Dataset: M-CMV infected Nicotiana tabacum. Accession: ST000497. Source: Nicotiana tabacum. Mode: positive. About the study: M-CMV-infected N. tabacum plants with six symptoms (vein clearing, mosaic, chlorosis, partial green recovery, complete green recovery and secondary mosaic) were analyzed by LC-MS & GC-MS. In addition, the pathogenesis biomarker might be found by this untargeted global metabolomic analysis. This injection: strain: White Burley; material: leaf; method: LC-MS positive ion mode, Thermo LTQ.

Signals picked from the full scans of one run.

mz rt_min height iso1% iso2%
672.0 3.19 2.5e4 57 -
299.3 3.19 1.7e4 - -
405.3 3.19 1.6e4 - -
492.5 3.19 1.3e4 - -
533.3 3.19 1.2e4 - -
395.3 3.19 1.1e4 - -
272.2 3.20 3.2e4 - -
374.3 3.20 1.4e4 - -
403.8 3.20 1.0e4 - -
654.3 3.20 3.3e4 - -
347.4 3.21 1.8e4 - -
630.7 3.21 1.7e4 59 -
512.2 3.21 1.2e4 - -
566.5 3.21 1.2e4 53 -
710.5 3.21 1.0e4 - -
538.1 3.22 5.3e4 34 -
999.7 3.22 3.0e4 - -
255.2 3.22 1.4e4 - -
760.6 3.22 1.1e4 - -
248.2 3.22 1.1e4 - -
139.1 3.22 5.9e4 - -
450.0 3.22 4.6e4 35 -
348.2 3.22 3.3e4 - -
757.2 3.22 2.5e4 40 17
484.1 3.22 2.3e4 - -
477.2 3.22 1.5e4 - -
359.4 3.22 1.4e4 - -
156.2 3.22 1.2e4 - -
480.0 3.22 1.0e4 - -
540.1 3.23 5.2e4 - -
298.1 3.23 4.3e4 - -
303.4 3.23 2.8e4 - -
686.7 3.23 2.7e4 - -
517.3 3.23 1.9e4 - -
473.3 3.23 1.1e4 - -
685.9 3.24 3.1e4 - -
545.4 3.24 1.3e4 - -
487.0 3.24 1.2e4 - -
509.0 3.24 1.2e4 - -
490.4 3.24 1.1e4 - -
700.4 3.24 3.7e4 40 20
511.5 3.24 1.7e4 - -
422.1 3.24 1.4e4 - -
406.2 3.24 1.4e4 - -
297.4 3.24 1.2e4 - -
346.3 3.24 1.2e4 - -
426.1 3.24 1.1e4 - -
699.5 3.24 1.1e4 - -
411.3 3.24 1.1e4 - -
468.0 3.25 3.4e4 - -
296.2 3.25 2.5e4 - -
500.3 3.25 2.3e4 - -
187.1 3.25 2.1e4 - -
397.0 3.25 2.1e4 - -
509.4 3.25 1.9e4 - -
467.1 3.25 1.5e4 - -
466.2 3.25 1.4e4 - -
214.2 3.25 1.4e4 - -
510.6 3.25 1.0e4 - -
535.4 3.25 1.0e4 - -
516.3 3.26 3.3e4 - -
295.3 3.26 3.1e4 - -
423.3 3.26 1.8e4 - -
807.5 3.26 1.5e4 48 -
439.3 3.26 1.4e4 - -
386.0 3.26 1.3e4 - -
527.7 3.26 1.2e4 - -
365.7 3.26 1.1e4 - -
294.2 3.26 1.0e4 - -
492.2 3.26 4.8e4 42 14
497.3 3.26 3.0e4 33 -
231.2 3.26 2.2e4 - -
434.2 3.26 2.1e4 - -
489.5 3.26 2.1e4 - -
194.1 3.26 2.0e4 - -
491.5 3.26 1.7e4 - -
654.4 3.26 1.6e4 55 -
293.1 3.26 1.4e4 - -
355.4 3.26 1.0e4 - -
676.5 3.26 1.0e4 - -
452.2 3.26 1.0e4 - -
800.6 3.26 9.8e3 40 -
482.4 3.27 1.2e4 - -
252.2 3.27 1.1e4 - -
540.2 3.28 5.5e4 30 9
545.3 3.28 1.6e4 - -
524.6 3.28 1.2e4 - -
521.5 3.28 1.2e4 - -
404.2 3.29 6.0e4 41 -
268.2 3.29 4.8e4 27 -
240.1 3.29 3.5e4 - -
226.2 3.29 2.7e4 - -
241.2 3.29 2.1e4 - -
273.3 3.29 1.6e4 - -
389.2 3.29 1.4e4 - -
523.6 3.29 1.3e4 - -
144.1 3.29 1.3e4 - -
440.4 3.29 1.1e4 - -
409.4 3.29 3.2e4 - -
462.5 3.29 1.7e4 - -
